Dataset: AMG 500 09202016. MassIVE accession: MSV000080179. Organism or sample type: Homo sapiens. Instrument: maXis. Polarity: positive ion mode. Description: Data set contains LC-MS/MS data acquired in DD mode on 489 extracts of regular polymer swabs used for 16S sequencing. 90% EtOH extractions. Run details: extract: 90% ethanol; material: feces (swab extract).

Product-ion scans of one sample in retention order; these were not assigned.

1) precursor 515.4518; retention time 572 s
**≤ 25 %** 89.011	115.029	144.030	145.020	161.038	237.240	272.066	329.238	330.235
**> 25 %** 143.026

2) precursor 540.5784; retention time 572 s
**≤ 25 %** 256.286	266.304	285.320	302.331	538.447
**> 25 %** 284.317	522.567	523.572	537.437	540.576

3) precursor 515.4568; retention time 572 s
**≤ 25 %** 83.091	89.012	115.033	144.030	145.026	161.040	301.242	329.241	330.249
**> 25 %** 143.027

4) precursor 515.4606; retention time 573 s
**≤ 25 %** 89.012	90.017	91.008	115.031	144.033	145.026	161.041	179.050	329.241
**> 25 %** 143.028

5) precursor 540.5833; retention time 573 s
**≤ 25 %** 266.306	285.324	302.333	537.443	538.441
**> 25 %** 256.285	284.319	522.571	523.575	540.585

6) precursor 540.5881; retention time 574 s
**≤ 25 %** 256.286	266.309	302.333	504.560	523.577	537.444	538.445
**> 25 %** 284.322	522.572	540.585

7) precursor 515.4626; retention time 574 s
**≤ 25 %** 85.109	89.013	105.011	115.033	142.978	144.032	145.022	161.042	329.241
**> 25 %** 143.029

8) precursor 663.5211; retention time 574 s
**≤ 25 %** 251.069	496.318	608.456
**> 25 %** 327.109	383.176	439.243	495.316	551.382	607.448	663.519

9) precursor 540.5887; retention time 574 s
**≤ 25 %** 254.310	256.288	302.340	504.573	537.449
**> 25 %** 266.312	284.321	522.575	523.583	540.588

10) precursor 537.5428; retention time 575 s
**≤ 25 %** 85.072	95.094	237.241	254.311	523.579
**> 25 %** 256.289	265.278	266.311	284.324	522.577

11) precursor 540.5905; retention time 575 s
**≤ 25 %** 254.312	265.282	504.564
**> 25 %** 256.290	266.311	284.325	302.337	522.578	523.578	540.586

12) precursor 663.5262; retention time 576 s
**≤ 25 %** 440.254	496.322
**> 25 %** 327.114	383.182	439.251	495.319	551.386	607.457	608.456	663.526

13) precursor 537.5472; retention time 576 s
**≤ 25 %** 95.095	137.147	266.312
**> 25 %** 237.244	255.257	256.295	265.282	284.326	522.581	523.576

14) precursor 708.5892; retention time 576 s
**≤ 25 %** 327.119	440.260	496.324	607.460
**> 25 %** 383.183	439.249	495.319	551.395	663.522	664.530

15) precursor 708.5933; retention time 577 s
**≤ 25 %** 383.179	551.395	708.598
**> 25 %** 251.078	327.115	439.251	495.322	496.330	663.531	664.534

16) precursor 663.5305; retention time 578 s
**≤ 25 %** 551.391	608.466
**> 25 %** 327.116	383.185	439.255	440.262	495.324	496.328	607.461	663.531

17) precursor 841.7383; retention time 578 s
**≤ 25 %** 143.032	188.153	227.226	255.268	256.268	283.294	313.334	587.494	837.791
**> 25 %** 841.741

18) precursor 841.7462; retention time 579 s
**≤ 25 %** 111.096	135.133	255.254	283.298	284.295	605.963	614.513	838.214	839.838
**> 25 %** 841.743

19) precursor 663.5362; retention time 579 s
**≤ 25 %** 327.117	328.117	363.220	383.191	608.479
**> 25 %** 439.261	495.328	551.398	607.469	663.538

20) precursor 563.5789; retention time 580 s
**> 25 %** 111.134	135.133	161.156	163.171	165.114	193.186	245.259	263.270	282.326	548.616

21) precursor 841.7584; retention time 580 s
**≤ 25 %** 283.304	284.308	464.315	811.731	821.720	827.613	838.684	839.381	840.019
**> 25 %** 841.749

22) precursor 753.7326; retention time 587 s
**≤ 25 %** 227.226	283.318	368.366	441.529	463.310	605.354	709.533	731.740	751.758
**> 25 %** 753.733

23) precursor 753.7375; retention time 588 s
**≤ 25 %** 184.110	190.194	283.328	297.341	497.434	735.766	751.615	751.761	752.000
**> 25 %** 753.738

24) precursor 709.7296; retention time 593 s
**≤ 25 %** 89.115	95.114	180.154	292.365	327.163	481.466	606.205	618.651	707.652
**> 25 %** 709.732

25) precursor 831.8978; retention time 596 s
**≤ 25 %** 283.280	284.337	285.338	312.374	313.375
**> 25 %** 283.332	311.371

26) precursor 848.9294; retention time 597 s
**≤ 25 %** 89.081	284.336	312.373	313.378	569.542	570.549	597.576
**> 25 %** 283.333	311.371	848.927

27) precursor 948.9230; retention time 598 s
**≤ 25 %** 255.262	312.333	350.316	545.771	593.689	945.301	945.866	947.287
**> 25 %** 311.332	948.922

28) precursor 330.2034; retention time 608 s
**≤ 25 %** 226.894	230.146	306.910
**> 25 %** 124.087	148.089	165.112	207.124	264.869	282.881	284.888

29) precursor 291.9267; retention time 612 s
**> 25 %** 102.092	116.876	123.116	167.884	193.139	228.879	246.883	284.880	286.881	288.884

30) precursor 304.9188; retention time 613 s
**≤ 25 %** 116.877	118.872	204.887	283.897
**> 25 %** 228.884	256.886	258.887	260.881	286.881	286.919

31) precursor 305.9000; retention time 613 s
**≤ 25 %** 167.890	204.883	220.887	226.887	240.874	276.894	282.885	283.878
**> 25 %** 258.889	260.884

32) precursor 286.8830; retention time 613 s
**≤ 25 %** 197.889	236.876	254.885
**> 25 %** 116.970	190.871	204.879	208.886	226.892	281.888	282.884

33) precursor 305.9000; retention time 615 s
**≤ 25 %** 154.991	183.124	254.890	264.873	281.898
**> 25 %** 226.894	253.883	258.889	282.882	284.883

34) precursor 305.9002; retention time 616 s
**≤ 25 %** 84.957	178.921	206.883	253.916	254.888	276.951
**> 25 %** 197.890	226.894	250.937	253.878

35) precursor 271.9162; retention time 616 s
**≤ 25 %** 102.971	230.887
**> 25 %** 84.959	174.898	182.928	192.908	210.921	224.943	238.913	266.911

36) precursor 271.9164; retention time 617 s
**≤ 25 %** 182.926	192.909	220.084
**> 25 %** 84.960	210.921	220.903	238.911	248.897	256.924	266.912

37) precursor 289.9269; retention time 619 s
**≤ 25 %** 111.871	131.977	166.102	197.893	254.890
**> 25 %** 190.871	208.884	226.892	266.912	282.880

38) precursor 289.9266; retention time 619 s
**≤ 25 %** 197.889	215.899
**> 25 %** 133.976	141.001	198.901	208.882	226.891	265.882	266.909	282.882

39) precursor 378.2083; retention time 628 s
**≤ 25 %** 163.018	166.044	269.086	333.145	334.157	354.159
**> 25 %** 335.165	337.181	355.191	356.196

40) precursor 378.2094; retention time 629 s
**≤ 25 %** 155.989	207.040	269.865	330.824	335.160	336.172	337.186	353.188	356.197
**> 25 %** 355.196

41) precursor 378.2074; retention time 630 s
**≤ 25 %** 257.090	332.862	333.144	351.160	351.350	353.175
**> 25 %** 335.159	337.184	355.192	356.192

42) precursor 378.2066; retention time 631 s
**≤ 25 %** 164.997	229.901	331.852	332.863
**> 25 %** 335.164	336.162	337.175	353.184	355.194	356.191

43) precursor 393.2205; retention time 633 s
**≤ 25 %** 179.052	195.015	199.166	326.837	327.179
**> 25 %** 149.023	329.178	336.159	347.190	348.194

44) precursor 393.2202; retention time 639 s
**≤ 25 %** 231.990	307.129	330.176	343.936	347.824	348.196	348.349
**> 25 %** 149.021	347.183	365.197

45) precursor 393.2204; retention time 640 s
**≤ 25 %** 205.066	227.072	252.077	275.127	327.156
**> 25 %** 307.136	325.145	329.173	347.183	365.201

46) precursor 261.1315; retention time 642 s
**≤ 25 %** 131.972	153.133	201.112	222.913	237.903	240.024	244.172	248.887	252.961
**> 25 %** 261.133

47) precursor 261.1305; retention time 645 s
**≤ 25 %** 81.068	85.102	170.895	177.003	189.914	216.009	220.189	253.888
**> 25 %** 161.843	261.130

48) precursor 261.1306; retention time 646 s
**≤ 25 %** 96.089	116.967	136.958	168.926	181.911	185.998	209.975	214.929	237.854
**> 25 %** 261.132

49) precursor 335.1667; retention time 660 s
**≤ 25 %** 105.040	138.983	201.868	219.874	226.897	311.147	331.873
**> 25 %** 282.886	333.145	335.167

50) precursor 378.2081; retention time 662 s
**≤ 25 %** 131.995	151.017	314.861	333.169	336.167	337.171	353.179	356.196
**> 25 %** 335.171	355.191

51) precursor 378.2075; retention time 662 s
**≤ 25 %** 165.001	165.038	338.190	351.167	351.189	353.180	356.197
**> 25 %** 335.169	337.184	355.191

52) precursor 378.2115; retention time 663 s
**≤ 25 %** 165.033	333.164	334.164	349.825	356.201	375.226
**> 25 %** 201.024	335.167	353.175	355.191

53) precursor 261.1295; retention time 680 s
**≤ 25 %** 86.064	137.129	148.970	177.011	196.884	197.183	217.075	242.199	243.080
**> 25 %** 261.130

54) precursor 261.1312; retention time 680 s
**≤ 25 %** 111.041	119.082	130.998	133.965	152.145	174.016	233.029	242.879	243.056
**> 25 %** 261.134

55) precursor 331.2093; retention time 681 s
**> 25 %** 133.073	152.899	159.005	192.958	232.888	261.121	263.924	274.031	282.877	329.190

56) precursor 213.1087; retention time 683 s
**≤ 25 %** 81.069	132.927	144.984	147.940	170.943	187.093	188.924	197.936
**> 25 %** 144.833	213.108

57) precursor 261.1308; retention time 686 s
**≤ 25 %** 156.991	192.988	213.976	214.934	219.988	238.940
**> 25 %** 261.132

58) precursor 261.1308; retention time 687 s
**≤ 25 %** 107.049	147.116	159.076	167.945	190.957	201.866	219.011	243.151
**> 25 %** 261.129

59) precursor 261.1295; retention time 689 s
**≤ 25 %** 132.041	191.033	216.130	259.115	259.290
**> 25 %** 155.971	261.129

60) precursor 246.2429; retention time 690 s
**≤ 25 %** 88.072	89.082	124.086	148.088	175.085	202.224	202.996	226.174	228.229
**> 25 %** 246.244

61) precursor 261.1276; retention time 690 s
**≤ 25 %** 84.081	157.106	214.936	233.801	256.974
**> 25 %** 261.127

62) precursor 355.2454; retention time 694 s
**≤ 25 %** 149.089	151.113	151.156	205.084	294.083	306.814	338.341	353.153	353.213
**> 25 %** 355.249

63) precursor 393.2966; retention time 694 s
**> 25 %** 145.816	162.027	190.095	201.112	228.040	231.096	235.013	275.132	291.120	355.188

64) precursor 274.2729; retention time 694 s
**≤ 25 %** 88.077	97.104	106.966	192.944	204.008	229.236	232.027	249.880
**> 25 %** 274.276

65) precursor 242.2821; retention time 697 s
**> 25 %** 85.103	86.058	113.059	184.895	208.884	224.135

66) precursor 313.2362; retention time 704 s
**≤ 25 %** 86.095	95.086	96.083	97.064	117.069	153.055	255.163	282.987	296.084
**> 25 %** 313.234

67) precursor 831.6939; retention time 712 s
**≤ 25 %** 87.043	203.126	284.268	311.034	312.297	313.303	327.292	355.326
**> 25 %** 283.264	311.295

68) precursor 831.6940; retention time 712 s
**≤ 25 %** 87.043	88.049	117.090	203.128	284.266	312.299	313.301	355.324
**> 25 %** 283.263	311.294

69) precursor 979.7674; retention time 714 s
**≤ 25 %** 256.235	284.265	285.268	297.277	312.295	327.290	416.352
**> 25 %** 255.231	283.263	311.295

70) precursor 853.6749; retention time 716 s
**≤ 25 %** 267.176	283.263	284.266	285.274	311.295	312.297	808.006	849.727	850.728
**> 25 %** 853.676

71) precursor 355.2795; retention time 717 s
**≤ 25 %** 99.058	107.090	131.977	151.111	157.968	161.132	293.125	323.823	352.842
**> 25 %** 355.281

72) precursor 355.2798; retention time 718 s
**≤ 25 %** 97.062	119.083	121.061	261.144	265.256	317.281	331.303	353.155	353.203
**> 25 %** 355.282

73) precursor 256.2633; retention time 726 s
**≤ 25 %** 95.087	166.820	203.878	205.875	206.886	230.152	231.872	233.876	234.077
**> 25 %** 256.264

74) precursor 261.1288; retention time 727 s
**≤ 25 %** 111.053	121.097	148.069	171.889	173.125	190.873	245.167	259.124	259.267
**> 25 %** 261.132

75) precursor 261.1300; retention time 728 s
**≤ 25 %** 191.871	194.944	225.111	226.894	243.098	249.916	259.275
**> 25 %** 261.130

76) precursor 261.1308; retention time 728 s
**≤ 25 %** 97.098	113.055	214.131	236.881	242.854	249.908	256.082	259.114	259.154
**> 25 %** 261.132

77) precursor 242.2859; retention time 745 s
**≤ 25 %** 85.102	150.984	157.083	171.987	178.996	208.884	233.901
**> 25 %** 242.284

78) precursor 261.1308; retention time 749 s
**≤ 25 %** 111.008	125.088	141.063	173.130	192.945	217.982	226.890	236.871	259.115
**> 25 %** 261.130

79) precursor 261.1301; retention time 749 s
**≤ 25 %** 95.048	178.945	198.999	205.879	208.879	224.959	249.908	254.898	259.114
**> 25 %** 261.128

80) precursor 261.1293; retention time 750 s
**> 25 %** 83.022	123.955	129.052	133.049	170.954	207.895	226.894	233.901	236.884	243.881

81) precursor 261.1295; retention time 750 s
**≤ 25 %** 97.064	103.047	169.077	203.885	207.893	231.892	236.876	241.877	255.913
**> 25 %** 261.133

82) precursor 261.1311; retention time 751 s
**≤ 25 %** 170.068	173.127	225.876	229.893	231.897	236.880	237.038	243.125	251.205
**> 25 %** 261.130

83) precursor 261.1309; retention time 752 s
**≤ 25 %** 83.050	113.958	122.036	123.043	136.967	180.070	184.929	193.917	237.885
**> 25 %** 261.131

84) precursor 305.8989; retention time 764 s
**> 25 %** 84.960	97.063	208.878	214.860	224.921	235.870	250.891	253.871	258.881	267.274

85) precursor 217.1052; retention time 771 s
**≤ 25 %** 84.963	90.945	133.925	149.965	151.936	158.996	171.943	172.937	209.021
**> 25 %** 217.103
